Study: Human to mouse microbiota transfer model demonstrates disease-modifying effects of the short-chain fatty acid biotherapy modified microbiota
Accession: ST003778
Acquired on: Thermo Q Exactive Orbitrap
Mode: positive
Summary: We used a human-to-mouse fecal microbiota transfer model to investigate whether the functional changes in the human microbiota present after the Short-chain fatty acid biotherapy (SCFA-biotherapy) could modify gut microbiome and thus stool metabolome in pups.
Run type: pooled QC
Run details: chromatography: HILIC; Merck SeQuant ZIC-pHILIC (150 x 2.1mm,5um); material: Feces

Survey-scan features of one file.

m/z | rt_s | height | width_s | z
165.0549 | 372 | 1.5e6 | 39 | -
281.0919 | 373 | 3.3e6 | 46 | -
255.1337 | 373 | 1.9e6 | 95 | -
310.1469 | 373 | 1.4e6 | 75 | -
111.0443 | 373 | 1.3e6 | 96 | -
246.0977 | 374 | 1.2e6 | 91 | -
238.1287 | 374 | 1.0e6 | 70 | -
197.0927 | 375 | 1.3e6 | 82 | -
158.0815 | 376 | 3.3e6 | 95 | -
243.1340 | 376 | 2.3e6 | 89 | -
370.1493 | 376 | 2.2e6 | 65 | -
100.0639 | 376 | 1.7e6 | 5 | -
156.0658 | 376 | 1.6e6 | 61 | -
276.1082 | 376 | 1.2e6 | 88 | -
100.0859 | 376 | 1.2e6 | 17 | -
343.1580 | 376 | 1.1e6 | 33 | -
192.1388 | 376 | 1.0e6 | 79 | -
563.1377 | 377 | 3.8e6 | 60 | -
309.0375 | 377 | 3.6e6 | 62 | -
229.1185 | 377 | 1.6e6 | 64 | -
199.1446 | 378 | 5.1e6 | 61 | -
257.0708 | 378 | 2.1e6 | 51 | -
278.1244 | 378 | 1.1e6 | 45 | -
118.0864 | 380 | 2.7e6 | 99 | -
127.0504 | 380 | 1.6e6 | 61 | -
271.1056 | 380 | 1.0e6 | 11 | -
564.1411 | 380 | 1.3e6 | 36 | -
124.0589 | 381 | 2.8e6 | 72 | -
151.0968 | 382 | 1.8e6 | 41 | -
235.1194 | 385 | 2.4e6 | 66 | -
100.0690 | 385 | 1.4e6 | 10 | -
212.1040 | 385 | 1.2e6 | 71 | -
130.1593 | 385 | 1.1e6 | 72 | -
558.4520 | 386 | 1.1e6 | 39 | -
182.0811 | 387 | 2.5e6 | 105 | -
190.0503 | 387 | 1.5e6 | 48 | -
285.1568 | 387 | 1.2e6 | 55 | -
325.1393 | 391 | 1.2e6 | 12 | -
351.1678 | 391 | 1.1e6 | 42 | -
134.0814 | 394 | 2.0e6 | 72 | -
155.0818 | 402 | 3.3e6 | 86 | -
271.1122 | 402 | 1.1e6 | 31 | -
100.0824 | 402 | 1.1e6 | 31 | -
301.1036 | 405 | 1.2e6 | 39 | -
237.0871 | 406 | 1.1e6 | 79 | -
142.0866 | 414 | 5.0e6 | 93 | -
274.1007 | 416 | 1.2e6 | 47 | -
295.0805 | 417 | 1.4e6 | 59 | -
199.1083 | 419 | 1.8e6 | 106 | -
471.3467 | 425 | 1.1e6 | 40 | -
124.0396 | 428 | 1.7e6 | 49 | -
218.0928 | 431 | 1.3e6 | 106 | -
245.1864 | 436 | 1.7e6 | 28 | 1
452.3225 | 445 | 1.6e6 | 61 | -
402.2109 | 447 | 1.0e6 | 15 | -
276.1961 | 447 | 1.8e6 | 65 | -
144.9825 | 448 | 2.7e6 | 15 | -
410.3270 | 448 | 1.5e6 | 16 | 1
146.9807 | 448 | 1.5e6 | 13 | -
281.0924 | 449 | 3.5e6 | 18 | -
119.0818 | 449 | 1.0e6 | 9 | -
597.3649 | 449 | 1.0e6 | 8 | -
401.2080 | 450 | 4.2e6 | 17 | -
524.3722 | 451 | 2.5e6 | 11 | 1
586.3425 | 451 | 1.6e6 | 6 | 1
303.1708 | 451 | 1.6e6 | 8 | -
453.8462 | 451 | 1.5e6 | 13 | -
651.3611 | 451 | 1.5e6 | 19 | 1
149.0748 | 451 | 1.2e6 | 7 | -
235.1082 | 452 | 5.3e6 | 11 | -
231.1709 | 452 | 4.5e6 | 7 | 1
595.3488 | 452 | 3.4e6 | 8 | 1
348.1445 | 452 | 2.2e6 | 13 | -
274.1079 | 452 | 1.5e6 | 7 | -
424.3071 | 452 | 1.3e6 | 8 | -
428.2655 | 452 | 1.2e6 | 5 | -
943.5284 | 452 | 1.2e6 | 5 | -
225.0764 | 453 | 1.7e6 | 15 | -
235.0606 | 453 | 1.6e6 | 9 | -
291.1961 | 453 | 1.4e6 | 7 | -
621.3144 | 453 | 1.2e6 | 7 | -
630.2987 | 454 | 3.5e6 | 5 | -
362.2541 | 454 | 3.3e6 | 5 | -
522.3558 | 454 | 2.1e6 | 9 | -
309.2065 | 454 | 1.6e6 | 10 | -
446.2743 | 454 | 1.0e6 | 4 | -
387.2496 | 455 | 4.8e6 | 11 | 1
475.3264 | 455 | 4.7e6 | 7 | 1
400.1392 | 455 | 3.9e6 | 11 | 1
219.0871 | 455 | 3.2e6 | 10 | -
355.1867 | 455 | 2.8e6 | 10 | -
520.3381 | 455 | 2.3e6 | 8 | -
258.0796 | 455 | 1.1e6 | 9 | -
351.1553 | 456 | 2.6e6 | 11 | -
611.2672 | 456 | 2.1e6 | 4 | -
364.1392 | 456 | 2.0e6 | 15 | -
322.1288 | 456 | 1.8e6 | 5 | -
238.0716 | 456 | 1.6e6 | 14 | -
701.4949 | 456 | 1.4e6 | 7 | -
320.1132 | 456 | 1.3e6 | 14 | -
361.1397 | 457 | 3.0e6 | 8 | -
329.1142 | 457 | 3.0e6 | 8 | -
479.2138 | 457 | 1.7e6 | 10 | -
409.1652 | 457 | 1.7e6 | 12 | -
436.1610 | 457 | 1.0e6 | 6 | -
302.3059 | 457 | 5.4e6 | 10 | -
253.0713 | 457 | 4.7e6 | 10 | -
326.1593 | 457 | 4.2e6 | 6 | -
340.1375 | 457 | 3.8e6 | 24 | -
323.1235 | 457 | 3.5e6 | 7 | 1
279.1350 | 457 | 3.3e6 | 30 | 1
296.1484 | 457 | 3.1e6 | 8 | -
243.0870 | 457 | 3.1e6 | 10 | -
473.2147 | 457 | 2.9e6 | 5 | -
169.0977 | 457 | 2.8e6 | 5 | -
336.1445 | 457 | 2.4e6 | 12 | -
338.1609 | 457 | 2.4e6 | 5 | -
362.1237 | 457 | 2.4e6 | 29 | -
254.1506 | 457 | 2.3e6 | 8 | -
408.1658 | 457 | 2.1e6 | 9 | -
368.1700 | 457 | 2.1e6 | 6 | -
278.1018 | 457 | 2.1e6 | 35 | -
333.1448 | 457 | 2.0e6 | 8 | -
308.1493 | 457 | 2.0e6 | 10 | -
468.1864 | 457 | 1.9e6 | 9 | -
378.1188 | 457 | 1.7e6 | 14 | -
366.1309 | 457 | 1.6e6 | 5 | -
480.3088 | 457 | 1.5e6 | 5 | -
396.1289 | 457 | 1.5e6 | 17 | -
316.3218 | 457 | 1.4e6 | 5 | -
300.2902 | 457 | 1.4e6 | 15 | -
478.2941 | 457 | 1.3e6 | 11 | -
246.1129 | 457 | 1.3e6 | 10 | -
377.1354 | 457 | 1.3e6 | 16 | -
165.0551 | 457 | 1.1e6 | 8 | -
213.1238 | 458 | 5.3e6 | 8 | -
322.1422 | 458 | 5.2e6 | 4 | -
246.1343 | 458 | 5.1e6 | 16 | -
206.1184 | 458 | 4.8e6 | 5 | -
155.0819 | 458 | 4.7e6 | 5 | -
336.2540 | 458 | 4.6e6 | 5 | -
196.1340 | 458 | 4.1e6 | 4 | -
266.1246 | 458 | 4.1e6 | 5 | -
263.1394 | 458 | 4.1e6 | 10 | 1
337.1759 | 458 | 4.1e6 | 6 | -
370.1496 | 458 | 3.9e6 | 16 | -
262.1078 | 458 | 3.8e6 | 5 | -
168.1136 | 458 | 3.7e6 | 4 | -
268.1304 | 458 | 3.6e6 | 5 | -
354.1543 | 458 | 3.4e6 | 7 | -
309.1440 | 458 | 3.4e6 | 48 | -
280.1177 | 458 | 3.4e6 | 11 | -
200.1399 | 458 | 3.2e6 | 5 | -
326.2694 | 458 | 3.2e6 | 7 | -
211.1082 | 458 | 3.1e6 | 16 | -
397.1133 | 458 | 3.1e6 | 37 | -
542.2706 | 458 | 3.1e6 | 11 | 1
302.2090 | 458 | 3.1e6 | 5 | -
154.0871 | 458 | 2.9e6 | 6 | -
460.2916 | 458 | 2.9e6 | 6 | -
450.1774 | 458 | 2.8e6 | 9 | -
430.3174 | 458 | 2.7e6 | 5 | -
363.1557 | 458 | 2.7e6 | 11 | -
402.2857 | 458 | 2.6e6 | 5 | -
298.0966 | 458 | 2.6e6 | 6 | -
287.1397 | 458 | 2.6e6 | 6 | -
350.1220 | 458 | 2.6e6 | 10 | -
316.1396 | 458 | 2.5e6 | 9 | -
301.1188 | 458 | 2.4e6 | 7 | -
306.1338 | 458 | 2.3e6 | 9 | -
374.2459 | 458 | 2.3e6 | 4 | -
290.1393 | 458 | 2.3e6 | 5 | -
266.1392 | 458 | 2.3e6 | 8 | -
330.2646 | 458 | 2.2e6 | 5 | -
456.3321 | 458 | 2.2e6 | 7 | -
318.3010 | 458 | 2.2e6 | 13 | -
395.1828 | 458 | 2.1e6 | 12 | -
305.1500 | 458 | 2.1e6 | 8 | -
299.1603 | 458 | 2.1e6 | 6 | -
273.1230 | 458 | 2.1e6 | 10 | -
379.1512 | 458 | 2.1e6 | 14 | -
321.1447 | 458 | 2.1e6 | 22 | -
400.2704 | 458 | 2.0e6 | 6 | -
372.1654 | 458 | 2.0e6 | 23 | -
198.1132 | 458 | 2.0e6 | 10 | -
334.1294 | 458 | 1.9e6 | 16 | -
276.1231 | 458 | 1.9e6 | 21 | -
358.1496 | 458 | 1.9e6 | 13 | -
316.2853 | 458 | 1.9e6 | 9 | -
249.1247 | 458 | 1.8e6 | 6 | -
343.1293 | 458 | 1.8e6 | 9 | -
188.1288 | 458 | 1.8e6 | 9 | -
368.1337 | 458 | 1.8e6 | 83 | -
369.1672 | 458 | 1.8e6 | 6 | -
302.1602 | 458 | 1.7e6 | 5 | -
277.1186 | 458 | 1.7e6 | 9 | -
234.1512 | 458 | 1.7e6 | 9 | -
298.1428 | 458 | 1.7e6 | 7 | -
366.1550 | 458 | 1.7e6 | 10 | -
317.1511 | 458 | 1.7e6 | 5 | -
